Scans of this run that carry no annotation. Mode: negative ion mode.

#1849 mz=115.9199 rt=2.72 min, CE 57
58.3804 (63), 74.0237 (214), 77.6061 (59), 99.9250 (772), 103.5460 (66), 115.9198 (999)

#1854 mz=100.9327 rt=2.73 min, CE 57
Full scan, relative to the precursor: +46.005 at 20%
84.0056 (448), 100.9324 (999)

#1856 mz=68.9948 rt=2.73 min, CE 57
50.1954 (42), 51.3506 (41), 56.3862 (41), 68.9949 (999)

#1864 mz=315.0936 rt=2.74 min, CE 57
55.4613 (324), 60.3325 (369), 61.1093 (364), 70.4199 (299), 82.6749 (337), 132.5649 (319), 179.0555 (999)

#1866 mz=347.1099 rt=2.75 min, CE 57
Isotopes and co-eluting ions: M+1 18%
85.0831 (344), 165.0072 (396), 184.2164 (381), 191.0556 (999), 237.9546 (384)

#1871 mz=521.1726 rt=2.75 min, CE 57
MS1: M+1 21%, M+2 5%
69.9099 (132), 75.8752 (131), 161.0450 (190), 179.0558 (999), 253.8350 (122)

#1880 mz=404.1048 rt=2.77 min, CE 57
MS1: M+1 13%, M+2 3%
58.0166 (37), 61.9874 (999), 94.8769 (52), 233.2798 (44), 346.0700 (49)

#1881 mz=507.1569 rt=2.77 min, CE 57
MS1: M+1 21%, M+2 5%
62.2409 (168), 75.0079 (457), 79.2237 (212), 93.3060 (198), 101.3872 (208), 101.8358 (179), 102.4032 (183), 151.5301 (220), 165.0402 (999), 233.5785 (221)

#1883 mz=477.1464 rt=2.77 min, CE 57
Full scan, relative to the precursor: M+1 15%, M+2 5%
52.9079 (452), 57.0824 (533), 135.0296 (999), 161.9804 (440), 198.1304 (484), 409.0487 (472)

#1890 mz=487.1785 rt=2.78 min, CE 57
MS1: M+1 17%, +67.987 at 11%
86.0779 (173), 127.0511 (202), 145.0610 (999), 206.1644 (261), 214.8900 (179), 291.2815 (189), 317.2456 (228)

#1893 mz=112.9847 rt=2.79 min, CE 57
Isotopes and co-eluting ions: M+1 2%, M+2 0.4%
68.9948 (999), 112.9845 (37)

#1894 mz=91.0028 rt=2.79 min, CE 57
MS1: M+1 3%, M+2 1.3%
61.6082 (828), 66.9744 (796), 75.3335 (999), 87.2869 (854)

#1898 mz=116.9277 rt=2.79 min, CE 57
73.0283 (18), 99.9249 (683), 116.9277 (999)

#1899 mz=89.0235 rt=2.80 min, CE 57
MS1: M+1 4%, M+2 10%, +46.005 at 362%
58.3258 (147), 58.7479 (177), 64.7859 (175), 66.0073 (163), 89.0237 (999)

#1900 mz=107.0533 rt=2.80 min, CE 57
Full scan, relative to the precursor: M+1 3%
56.3544 (61), 57.3725 (75), 60.7339 (64), 73.0145 (677), 75.0301 (999), 84.8429 (69), 107.0535 (437)

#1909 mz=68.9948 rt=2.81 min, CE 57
61.4983 (38), 68.9949 (999)

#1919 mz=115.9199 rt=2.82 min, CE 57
50.1743 (86), 84.4945 (105), 99.9248 (709), 105.2544 (105), 113.5500 (96), 115.9200 (999)

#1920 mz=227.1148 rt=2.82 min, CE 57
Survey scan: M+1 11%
67.0292 (152), 73.9347 (27), 97.0278 (29), 112.0508 (980), 127.0864 (83), 131.0817 (107), 155.0817 (104), 165.1029 (98), 181.1088 (46), 183.1236 (38), 184.8302 (30), 209.1040 (374), 227.1162 (999)

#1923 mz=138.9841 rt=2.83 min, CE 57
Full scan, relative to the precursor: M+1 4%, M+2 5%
55.0060 (300), 82.1118 (272), 94.9944 (870), 95.0242 (999)

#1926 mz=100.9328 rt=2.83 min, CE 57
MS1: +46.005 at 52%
69.3057 (496), 100.9328 (999)

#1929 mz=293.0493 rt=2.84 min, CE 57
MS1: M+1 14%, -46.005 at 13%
68.9947 (999), 84.0686 (405), 112.9848 (800), 149.0168 (486), 179.0553 (727)

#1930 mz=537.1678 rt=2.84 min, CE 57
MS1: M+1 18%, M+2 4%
55.8766 (806), 72.1450 (840), 103.0385 (801), 110.1927 (751), 156.6652 (752), 157.6747 (921), 195.0503 (908), 383.5157 (999), 472.3861 (758)

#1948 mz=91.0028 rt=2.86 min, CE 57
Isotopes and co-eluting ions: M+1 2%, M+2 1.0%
52.6739 (922), 63.6484 (971), 69.3070 (929), 89.0088 (999)

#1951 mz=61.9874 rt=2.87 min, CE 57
61.9875 (999)

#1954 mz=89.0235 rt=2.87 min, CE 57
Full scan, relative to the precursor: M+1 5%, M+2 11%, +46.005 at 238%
69.6657 (194), 89.0236 (999)

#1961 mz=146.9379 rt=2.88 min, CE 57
82.0761 (502), 85.0284 (699), 87.0078 (999), 102.9480 (768)

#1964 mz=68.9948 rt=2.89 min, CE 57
50.0144 (31), 68.9949 (999)

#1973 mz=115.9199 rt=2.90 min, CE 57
59.0308 (116), 99.9251 (811), 104.9337 (136), 115.9199 (999)

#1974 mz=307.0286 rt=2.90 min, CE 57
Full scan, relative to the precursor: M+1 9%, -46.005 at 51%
68.9947 (999), 80.1034 (314), 106.9781 (365), 112.1175 (385), 112.9846 (898), 119.9109 (403), 147.9624 (399), 165.8652 (361), 172.1263 (365), 292.1259 (388)

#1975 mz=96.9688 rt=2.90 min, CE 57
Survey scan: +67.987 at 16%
53.1553 (28), 74.4210 (29), 78.9582 (999), 96.9688 (81)

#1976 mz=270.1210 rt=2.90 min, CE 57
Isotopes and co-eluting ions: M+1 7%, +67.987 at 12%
113.0347 (999), 166.0967 (311), 245.1748 (353), 253.0951 (533), 255.9983 (312), 261.9093 (373), 270.1203 (832)

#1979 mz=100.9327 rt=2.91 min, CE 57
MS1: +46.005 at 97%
52.1744 (761), 57.2704 (773), 87.7792 (999)

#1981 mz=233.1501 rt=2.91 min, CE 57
78.9581 (160), 96.9686 (173), 99.9252 (554), 100.9252 (999), 115.9206 (186), 116.9204 (505), 117.9276 (177), 144.9519 (182), 145.9231 (178), 149.1963 (137), 176.9421 (251), 188.9423 (642), 219.9241 (152)

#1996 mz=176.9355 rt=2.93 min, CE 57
78.9582 (999), 158.9248 (154), 176.9355 (147)

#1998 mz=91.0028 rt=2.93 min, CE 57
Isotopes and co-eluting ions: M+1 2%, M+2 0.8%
63.5894 (814), 76.4317 (999)

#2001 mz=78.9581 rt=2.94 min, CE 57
62.9633 (10), 78.9582 (999)

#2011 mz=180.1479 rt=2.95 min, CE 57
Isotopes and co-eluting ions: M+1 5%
78.9581 (31), 138.1257 (999), 163.1215 (33), 180.1479 (139)

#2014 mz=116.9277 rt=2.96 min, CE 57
67.1329 (25), 73.0285 (61), 99.9249 (693), 116.9277 (999)

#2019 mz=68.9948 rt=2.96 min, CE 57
58.8702 (41), 63.3663 (43), 68.9949 (999)

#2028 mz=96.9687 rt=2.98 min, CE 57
78.9581 (999), 96.9687 (115)

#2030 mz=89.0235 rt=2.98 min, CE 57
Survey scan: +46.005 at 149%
66.8450 (167), 89.0235 (999)

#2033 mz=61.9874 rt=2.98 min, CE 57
50.8991 (27), 53.2606 (25), 54.9531 (27), 56.9685 (26), 59.6954 (24), 59.9795 (22), 61.9874 (999)

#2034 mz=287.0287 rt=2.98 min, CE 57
54.5781 (496), 62.6600 (450), 65.1815 (424), 73.0739 (411), 83.3344 (424), 144.9376 (480), 171.0410 (999), 191.4833 (498)

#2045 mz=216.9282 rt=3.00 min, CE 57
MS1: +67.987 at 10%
78.9582 (999), 95.0740 (46), 96.9687 (822), 116.9277 (60), 145.0975 (63), 155.0368 (49), 198.9169 (110), 199.8507 (59)

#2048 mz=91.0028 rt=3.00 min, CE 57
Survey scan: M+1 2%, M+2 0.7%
51.0382 (883), 80.6584 (999)

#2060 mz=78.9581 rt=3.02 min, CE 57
63.4589 (12), 72.9980 (13), 78.9582 (999)

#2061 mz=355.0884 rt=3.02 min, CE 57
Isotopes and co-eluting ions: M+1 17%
76.6575 (440), 93.6002 (491), 104.9374 (618), 126.1984 (605), 201.4587 (507), 202.7988 (444), 254.7056 (517), 355.0882 (999)

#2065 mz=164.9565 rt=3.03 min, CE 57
65.9784 (69), 75.0079 (543), 78.9581 (999), 96.9688 (903), 106.9283 (73)

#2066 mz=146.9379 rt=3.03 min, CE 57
85.0285 (714), 87.0080 (777), 87.0501 (615), 87.9244 (571), 102.9481 (999)

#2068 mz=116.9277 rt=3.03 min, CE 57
50.0483 (18), 73.0286 (26), 99.9249 (786), 116.9277 (999)

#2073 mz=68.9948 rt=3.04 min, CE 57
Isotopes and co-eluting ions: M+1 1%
66.2191 (36), 68.9948 (999)

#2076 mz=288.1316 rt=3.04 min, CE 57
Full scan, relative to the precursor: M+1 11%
87.0455 (224), 131.0820 (394), 189.2250 (241), 270.1212 (999)

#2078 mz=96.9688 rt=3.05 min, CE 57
78.9582 (999), 79.9565 (144), 96.9685 (113)

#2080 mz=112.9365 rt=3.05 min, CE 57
68.9948 (999), 79.9564 (192), 112.9364 (456)

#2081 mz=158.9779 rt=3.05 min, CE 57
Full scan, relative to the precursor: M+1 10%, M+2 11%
75.8009 (29), 82.7719 (34), 102.9879 (791), 130.9828 (999), 134.7838 (42), 153.4798 (33), 158.9783 (47)

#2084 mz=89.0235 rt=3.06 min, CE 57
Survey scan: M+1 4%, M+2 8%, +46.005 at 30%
59.9581 (215), 63.6717 (200), 70.9587 (233), 89.0232 (999)

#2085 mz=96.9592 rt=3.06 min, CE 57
78.9581 (41), 79.9564 (220), 96.9592 (999)

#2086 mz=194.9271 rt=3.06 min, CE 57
79.9565 (63), 96.9592 (999)

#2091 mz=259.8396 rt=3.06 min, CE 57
99.9249 (485), 115.9200 (124), 179.8821 (999), 259.8396 (221)

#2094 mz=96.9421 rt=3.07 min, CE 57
78.9581 (56), 79.9565 (999), 96.9388 (71)

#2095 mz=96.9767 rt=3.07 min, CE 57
78.9580 (61), 79.9565 (999)

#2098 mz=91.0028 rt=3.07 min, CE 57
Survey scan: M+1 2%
55.8704 (999), 75.6182 (880), 76.1313 (929), 84.3822 (890), 85.2437 (794)

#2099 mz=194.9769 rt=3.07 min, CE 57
79.9565 (61), 96.9592 (999)

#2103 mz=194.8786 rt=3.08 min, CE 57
79.9565 (64), 96.9593 (999)

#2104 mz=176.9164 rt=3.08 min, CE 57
79.9563 (61), 96.9593 (999), 176.9162 (36)

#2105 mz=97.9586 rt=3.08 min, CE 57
52.9577 (14), 69.0346 (14), 79.9564 (18), 80.9559 (190), 80.9605 (25), 97.9583 (999)

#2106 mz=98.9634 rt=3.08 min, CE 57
79.9564 (54), 81.9523 (999), 98.9634 (838)

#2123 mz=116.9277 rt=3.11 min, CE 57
52.4501 (54), 58.6635 (62), 73.0290 (86), 86.6956 (77), 99.9250 (802), 115.3486 (65), 116.9276 (999)

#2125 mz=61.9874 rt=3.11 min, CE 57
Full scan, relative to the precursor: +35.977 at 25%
50.6967 (21), 61.9875 (999)

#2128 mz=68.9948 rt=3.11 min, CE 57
59.8593 (36), 61.5228 (35), 68.9948 (999)

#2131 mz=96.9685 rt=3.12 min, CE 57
78.9581 (338), 79.9564 (999)

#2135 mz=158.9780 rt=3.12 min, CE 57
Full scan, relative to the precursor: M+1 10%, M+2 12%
66.8807 (27), 102.9879 (865), 130.9828 (999), 137.0862 (21), 158.9773 (36)

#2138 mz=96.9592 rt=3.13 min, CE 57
70.9877 (8), 78.9582 (125), 79.9565 (201), 96.9593 (999)

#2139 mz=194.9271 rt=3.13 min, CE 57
75.0078 (23), 79.9564 (58), 96.9592 (999)

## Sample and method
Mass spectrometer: Thermo Q Exactive HF hybrid Orbitrap
Study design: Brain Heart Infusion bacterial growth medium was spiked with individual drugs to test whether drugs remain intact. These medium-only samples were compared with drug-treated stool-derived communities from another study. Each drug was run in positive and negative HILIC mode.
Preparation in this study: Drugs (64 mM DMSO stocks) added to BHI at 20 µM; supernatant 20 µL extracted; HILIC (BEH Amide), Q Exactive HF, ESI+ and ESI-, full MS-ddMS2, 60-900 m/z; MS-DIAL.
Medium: Brain Heart Infusion
Run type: medium control
Material: bacterial growth medium
Sample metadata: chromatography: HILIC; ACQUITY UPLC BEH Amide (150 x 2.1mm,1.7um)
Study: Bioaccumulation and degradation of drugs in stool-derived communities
